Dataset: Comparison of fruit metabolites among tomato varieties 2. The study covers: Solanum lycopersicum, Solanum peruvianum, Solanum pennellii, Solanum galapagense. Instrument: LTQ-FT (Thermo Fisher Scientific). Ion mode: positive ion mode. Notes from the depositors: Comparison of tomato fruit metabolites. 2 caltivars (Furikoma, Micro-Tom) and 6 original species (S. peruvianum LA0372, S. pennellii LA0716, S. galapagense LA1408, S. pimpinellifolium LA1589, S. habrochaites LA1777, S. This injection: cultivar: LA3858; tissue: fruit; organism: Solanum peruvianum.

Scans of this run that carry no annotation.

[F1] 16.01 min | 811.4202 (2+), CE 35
308.248 (3), 666.169 (11), 666.866 (4), 671.788 (2), 680.224 (40), 680.864 (9), 681.548 (5), 722.803 (15), 723.603 (4), 727.948 (3), 736.746 (100), 737.461 (31), 788.429 (16), 789.235 (5), 793.634 (10), 794.585 (3), 995.374 (4), 1065.428 (5), 1066.488 (6), 1164.558 (9), 1165.535 (15), 1166.532 (5), 1221.478 (3), 1222.517 (9), 1223.485 (3)

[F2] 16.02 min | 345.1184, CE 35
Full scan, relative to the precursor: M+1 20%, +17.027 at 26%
113.104 (8), 128.943 (12), 169.132 (63), 183.211 (15), 187.116 (13), 210.184 (15), 211.157 (28), 222.260 (13), 223.753 (19), 225.786 (8), 227.164 (8), 231.039 (14), 240.874 (7), 243.179 (18), 255.994 (10), 264.091 (17), 269.312 (9), 271.299 (29), 272.997 (9), 277.142 (23), 279.233 (11), 281.129 (20), 283.017 (26), 299.289 (8), 302.311 (10), 307.125 (8), 308.337 (7), 317.226 (25), 322.843 (16), 323.705 (15), 324.755 (19), 327.191 (100), 328.071 (23), 329.301 (10), 333.660 (13), 335.998 (74)

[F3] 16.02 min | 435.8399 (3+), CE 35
349.982 (14), 352.897 (6), 368.001 (7), 387.221 (12), 392.953 (100), 410.931 (23), 451.407 (7), 478.307 (2), 515.668 (14), 516.401 (6), 524.220 (5), 524.935 (3), 551.238 (3), 588.725 (4)

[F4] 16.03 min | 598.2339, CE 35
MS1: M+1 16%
223.095 (3), 229.270 (2), 241.162 (2), 253.139 (2), 257.210 (4), 258.927 (15), 270.968 (9), 273.135 (3), 289.209 (10), 294.951 (100), 324.922 (86), 337.189 (4), 355.169 (3), 399.282 (4), 401.132 (4), 419.035 (2), 420.130 (5), 420.918 (8), 436.145 (11), 448.749 (3), 456.162 (13), 456.870 (23), 461.516 (2), 474.260 (2), 482.296 (3), 483.308 (2), 486.362 (6), 516.630 (3), 543.767 (2), 553.711 (2), 554.483 (4), 562.162 (7), 580.106 (11)

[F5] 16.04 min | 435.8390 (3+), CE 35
349.969 (14), 352.945 (9), 367.940 (5), 386.115 (2), 387.258 (12), 392.945 (100), 411.125 (21), 414.854 (3), 451.368 (6), 515.825 (12), 524.380 (10), 551.405 (3), 588.728 (3)

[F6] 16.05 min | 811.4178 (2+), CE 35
665.754 (3), 666.415 (11), 680.238 (35), 681.005 (11), 722.792 (10), 723.496 (4), 728.179 (5), 736.879 (100), 737.922 (6), 788.335 (16), 789.027 (6), 793.565 (8), 802.126 (3), 995.508 (3), 1065.329 (4), 1066.370 (5), 1067.461 (3), 1164.590 (5), 1165.536 (14), 1166.590 (4), 1221.606 (3), 1222.559 (7), 1223.500 (2)

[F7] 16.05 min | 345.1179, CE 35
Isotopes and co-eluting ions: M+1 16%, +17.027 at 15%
141.002 (8), 169.155 (26), 183.213 (58), 185.054 (12), 192.985 (9), 199.139 (8), 210.128 (6), 211.030 (42), 213.007 (10), 213.965 (7), 219.949 (6), 225.905 (10), 227.134 (6), 239.107 (6), 240.144 (6), 245.110 (8), 248.121 (21), 253.106 (8), 270.229 (18), 271.174 (18), 273.231 (15), 277.036 (34), 279.297 (30), 281.232 (13), 285.135 (14), 299.172 (26), 309.382 (39), 317.029 (11), 318.155 (8), 322.163 (6), 323.934 (15), 327.119 (100), 328.171 (20), 330.200 (20), 335.866 (69), 336.711 (20)

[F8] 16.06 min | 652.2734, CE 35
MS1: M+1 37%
283.174 (12), 322.115 (6), 490.230 (2), 515.186 (4), 590.210 (3), 616.298 (2), 634.235 (100)

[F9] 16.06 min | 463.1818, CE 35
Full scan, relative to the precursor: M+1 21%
139.142 (12), 160.125 (17), 222.206 (22), 225.168 (12), 261.205 (8), 267.187 (9), 271.124 (13), 283.134 (38), 284.330 (30), 293.253 (8), 299.325 (13), 301.150 (27), 302.006 (19), 309.103 (9), 317.319 (9), 325.166 (16), 344.384 (8), 382.341 (12), 387.713 (17), 389.021 (9), 390.100 (24), 391.915 (20), 398.312 (29), 399.198 (20), 400.204 (19), 410.319 (11), 413.356 (15), 416.314 (8), 420.301 (11), 424.240 (13), 427.383 (33), 428.291 (32), 429.083 (9), 445.077 (100), 446.133 (68), 454.371 (16)

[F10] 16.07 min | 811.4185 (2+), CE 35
308.242 (2), 666.253 (12), 666.992 (4), 671.669 (2), 680.358 (52), 681.386 (4), 722.956 (15), 728.128 (7), 736.831 (100), 737.522 (22), 788.343 (16), 789.051 (8), 793.661 (10), 801.890 (2), 802.539 (2), 994.329 (2), 995.347 (4), 1065.430 (4), 1066.464 (8), 1067.579 (2), 1164.491 (8), 1165.465 (18), 1166.569 (6), 1221.480 (3), 1222.629 (9)

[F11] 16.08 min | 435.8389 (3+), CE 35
349.940 (13), 352.862 (6), 367.901 (5), 387.343 (14), 392.947 (100), 393.845 (3), 405.156 (3), 410.955 (23), 415.001 (4), 451.353 (5), 478.290 (2), 515.691 (8), 516.408 (4), 524.389 (13), 551.154 (4), 588.661 (5), 589.301 (2)

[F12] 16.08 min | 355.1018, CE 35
145.160 (5), 163.025 (100), 268.150 (8), 310.033 (7), 337.027 (6), 343.201 (3), 345.937 (8)

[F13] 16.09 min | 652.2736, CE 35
247.197 (2), 283.180 (13), 322.173 (6), 490.285 (3), 515.193 (3), 590.198 (3), 634.259 (100)

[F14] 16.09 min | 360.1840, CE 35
185.199 (3), 203.129 (4), 221.193 (4), 306.164 (12), 324.163 (20), 342.139 (100)

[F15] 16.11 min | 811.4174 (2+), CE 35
308.170 (3), 666.252 (16), 666.947 (4), 680.454 (51), 723.042 (12), 727.751 (2), 736.949 (100), 737.960 (4), 788.264 (14), 788.984 (6), 793.588 (8), 794.514 (2), 802.094 (3), 994.359 (2), 995.444 (3), 1065.439 (4), 1066.455 (8), 1067.424 (3), 1164.564 (8), 1165.545 (15), 1166.511 (5), 1221.648 (4), 1222.505 (6)

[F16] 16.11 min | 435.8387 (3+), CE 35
130.170 (2), 349.964 (10), 352.990 (6), 367.964 (6), 387.297 (14), 392.308 (5), 392.959 (100), 393.894 (2), 405.246 (2), 410.940 (23), 414.666 (3), 451.289 (4), 478.363 (2), 515.563 (9), 516.378 (5), 524.078 (12), 524.761 (5), 551.283 (3), 588.756 (6), 589.411 (3)

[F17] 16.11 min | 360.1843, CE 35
185.172 (3), 203.123 (5), 221.223 (4), 306.113 (11), 324.148 (23), 342.156 (100)

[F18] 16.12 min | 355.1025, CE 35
145.038 (4), 163.022 (100), 250.222 (3), 267.079 (2), 268.186 (7), 309.061 (2), 310.044 (14), 313.740 (2), 334.007 (2), 336.675 (5), 337.311 (17), 346.148 (7)

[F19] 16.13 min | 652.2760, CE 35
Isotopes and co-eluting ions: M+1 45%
246.992 (3), 283.214 (10), 322.296 (4), 490.127 (3), 515.195 (4), 523.270 (2), 587.882 (3), 590.118 (3), 634.287 (100)

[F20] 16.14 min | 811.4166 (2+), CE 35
308.202 (2), 666.388 (12), 680.228 (39), 680.890 (10), 722.961 (13), 727.809 (3), 728.607 (4), 736.926 (100), 737.939 (4), 788.463 (21), 793.696 (8), 794.582 (3), 801.878 (3), 994.452 (2), 995.560 (3), 1065.584 (3), 1066.483 (6), 1067.620 (2), 1164.472 (7), 1165.499 (17), 1166.600 (4), 1221.595 (3), 1222.511 (7), 1223.481 (3)

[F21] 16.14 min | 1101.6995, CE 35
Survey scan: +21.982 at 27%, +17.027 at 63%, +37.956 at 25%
339.117 (7), 340.401 (2), 358.245 (2), 372.124 (2), 391.263 (4), 411.376 (2), 485.147 (17), 486.206 (29), 487.231 (4), 504.201 (3), 536.178 (4), 537.436 (4), 588.789 (2), 599.318 (6), 608.211 (18), 633.227 (3), 637.583 (6), 647.355 (24), 648.236 (36), 665.279 (60), 666.274 (100), 746.301 (4), 778.105 (2), 835.344 (2), 860.323 (6), 873.551 (2), 876.379 (4), 892.298 (6), 893.349 (9), 970.764 (2), 971.530 (8), 989.378 (7), 1044.434 (20), 1074.438 (6), 1084.561 (48)

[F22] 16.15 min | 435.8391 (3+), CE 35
130.141 (2), 349.950 (4), 352.952 (2), 367.887 (3), 386.998 (5), 392.974 (100), 410.988 (24), 414.969 (5), 451.263 (3), 452.457 (2), 515.959 (7), 517.003 (5), 524.234 (14), 524.902 (4), 528.911 (2), 551.219 (4), 551.907 (3), 579.880 (2), 588.960 (19), 616.118 (4)

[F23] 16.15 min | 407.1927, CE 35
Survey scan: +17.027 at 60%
163.987 (10), 193.053 (17), 211.076 (21), 230.211 (10), 245.063 (13), 258.094 (10), 261.203 (18), 268.041 (10), 285.050 (17), 291.337 (23), 299.324 (21), 306.181 (10), 308.115 (9), 314.190 (24), 316.293 (42), 317.053 (8), 322.942 (28), 327.211 (17), 329.650 (6), 330.791 (12), 332.211 (10), 343.863 (9), 348.670 (20), 351.989 (11), 360.940 (19), 362.444 (19), 364.307 (19), 365.367 (28), 366.676 (16), 371.338 (15), 375.354 (62), 378.905 (31), 383.059 (8), 383.940 (20), 389.236 (100), 397.750 (77)

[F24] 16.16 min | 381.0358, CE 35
312.004 (30), 313.019 (100), 363.301 (3)

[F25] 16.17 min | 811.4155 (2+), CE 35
308.299 (2), 666.288 (9), 667.036 (3), 680.304 (43), 681.031 (11), 723.010 (12), 727.756 (2), 728.483 (5), 736.938 (100), 737.886 (4), 788.563 (19), 793.727 (9), 995.522 (2), 1065.429 (2), 1066.473 (6), 1164.574 (8), 1165.559 (15), 1166.548 (5), 1221.442 (2), 1222.575 (8), 1223.624 (3)

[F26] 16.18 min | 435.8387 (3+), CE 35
130.094 (3), 257.212 (3), 368.020 (2), 387.444 (10), 392.316 (4), 392.991 (100), 393.700 (3), 410.971 (21), 414.910 (6), 451.336 (2), 452.353 (2), 515.600 (5), 516.566 (5), 517.271 (3), 524.286 (26), 524.920 (5), 528.931 (3), 551.453 (11), 579.563 (3), 588.865 (32), 615.685 (3), 616.334 (2)

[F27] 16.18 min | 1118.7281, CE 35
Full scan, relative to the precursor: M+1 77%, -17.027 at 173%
602.495 (97), 811.371 (45), 989.121 (88), 996.378 (54), 1005.666 (49), 1087.129 (100), 1100.135 (45)

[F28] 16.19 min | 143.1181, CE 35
71.064 (6), 97.097 (11), 99.078 (3), 99.929 (2), 102.025 (55), 120.102 (4), 125.050 (100)

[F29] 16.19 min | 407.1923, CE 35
123.114 (8), 129.871 (16), 143.056 (13), 173.166 (8), 180.109 (7), 215.202 (10), 239.070 (6), 243.008 (31), 249.123 (10), 253.101 (8), 260.224 (7), 263.942 (10), 269.189 (38), 273.900 (11), 276.984 (16), 279.121 (19), 284.143 (8), 287.110 (15), 301.043 (10), 304.010 (6), 308.225 (11), 316.803 (7), 317.795 (13), 325.785 (22), 346.160 (44), 351.392 (8), 359.112 (6), 360.888 (13), 362.365 (24), 375.070 (39), 380.455 (9), 382.325 (15), 389.223 (53), 390.179 (20), 397.797 (100), 398.831 (32)

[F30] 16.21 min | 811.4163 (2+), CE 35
308.282 (3), 666.232 (15), 666.967 (5), 680.296 (52), 681.030 (13), 722.895 (14), 723.694 (3), 728.086 (9), 736.773 (100), 737.465 (32), 788.311 (17), 789.002 (10), 793.577 (11), 794.390 (2), 802.075 (4), 994.478 (3), 995.492 (4), 1065.414 (4), 1066.453 (8), 1067.425 (2), 1164.568 (9), 1165.521 (19), 1166.512 (7), 1221.758 (4), 1222.586 (7), 1223.541 (3)

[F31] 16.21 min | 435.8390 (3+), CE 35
353.042 (3), 368.045 (2), 387.292 (8), 392.308 (5), 392.963 (100), 410.974 (24), 415.148 (4), 451.391 (2), 452.237 (2), 515.810 (4), 516.633 (3), 524.364 (19), 551.251 (6), 551.914 (2), 579.862 (3), 588.595 (18), 589.252 (5), 615.972 (4)

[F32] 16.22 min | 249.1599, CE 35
115.053 (30), 117.132 (13), 131.103 (50), 173.099 (100), 174.992 (7), 188.138 (2), 222.198 (12), 231.113 (8)

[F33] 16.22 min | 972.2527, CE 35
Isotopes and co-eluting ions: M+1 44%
392.914 (2), 468.071 (3), 483.171 (4), 501.136 (6), 528.150 (8), 576.196 (3), 588.160 (9), 594.120 (3), 612.132 (13), 630.119 (20), 663.179 (3), 681.043 (11), 717.138 (7), 735.277 (3), 766.133 (3), 792.219 (10), 810.133 (100), 954.164 (2)

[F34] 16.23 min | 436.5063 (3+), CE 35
387.414 (6), 393.103 (100), 411.089 (19), 415.017 (5), 516.921 (5), 524.493 (18), 525.398 (4), 551.408 (7), 588.904 (15), 589.722 (5), 615.982 (3)

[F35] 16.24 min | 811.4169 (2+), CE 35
308.246 (2), 657.925 (2), 665.812 (3), 666.519 (12), 680.248 (46), 680.961 (13), 722.921 (18), 727.762 (4), 728.531 (6), 736.749 (100), 737.477 (33), 780.278 (2), 788.456 (19), 793.339 (4), 794.082 (9), 801.914 (2), 994.500 (2), 995.464 (3), 1065.435 (4), 1066.439 (9), 1067.448 (3), 1164.528 (9), 1165.532 (18), 1166.537 (5), 1221.429 (2), 1222.524 (9), 1223.639 (4), 1359.882 (2)

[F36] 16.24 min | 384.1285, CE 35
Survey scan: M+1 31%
121.113 (5), 144.161 (8), 184.117 (11), 199.072 (5), 202.236 (5), 222.179 (20), 224.142 (7), 251.057 (8), 252.255 (10), 278.004 (6), 286.319 (8), 302.195 (10), 303.252 (15), 310.168 (13), 310.851 (12), 312.847 (12), 316.163 (39), 319.103 (5), 319.957 (10), 324.115 (8), 326.083 (11), 337.377 (5), 338.339 (15), 339.281 (6), 340.306 (6), 343.098 (7), 346.413 (14), 348.200 (5), 350.245 (18), 361.370 (5), 362.218 (7), 366.278 (100), 367.189 (15), 370.392 (7), 375.177 (37), 375.874 (30)

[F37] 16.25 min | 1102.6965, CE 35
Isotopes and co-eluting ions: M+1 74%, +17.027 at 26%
339.239 (9), 340.218 (7), 391.187 (5), 422.322 (3), 485.349 (11), 486.299 (21), 487.394 (7), 504.177 (7), 505.203 (5), 514.243 (3), 515.367 (6), 536.373 (5), 598.426 (4), 599.414 (5), 607.316 (11), 608.361 (11), 632.496 (8), 647.236 (26), 648.414 (38), 665.307 (89), 666.328 (100), 746.398 (3), 779.766 (3), 834.303 (6), 835.381 (3), 860.096 (7), 874.577 (5), 875.485 (2), 892.531 (11), 893.384 (10), 971.209 (7), 989.263 (7), 1036.029 (4), 1044.379 (37), 1074.388 (3), 1084.517 (57)

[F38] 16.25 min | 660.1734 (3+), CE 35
264.041 (35), 322.161 (4), 339.075 (3), 393.105 (4), 428.245 (5), 468.121 (3), 531.103 (100), 585.166 (29), 642.207 (4)

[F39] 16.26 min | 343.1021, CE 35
162.988 (7), 181.127 (15), 311.259 (2), 319.897 (4), 325.198 (13), 334.060 (100), 334.689 (5)

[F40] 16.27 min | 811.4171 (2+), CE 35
308.283 (4), 666.470 (19), 680.336 (63), 681.435 (3), 722.949 (19), 728.221 (7), 736.801 (100), 737.503 (36), 788.276 (17), 789.185 (6), 793.670 (9), 801.928 (4), 802.572 (2), 994.427 (3), 995.503 (3), 1065.369 (4), 1066.495 (7), 1067.605 (2), 1164.732 (10), 1165.567 (16), 1166.546 (8), 1221.418 (3), 1222.520 (10), 1223.477 (3)
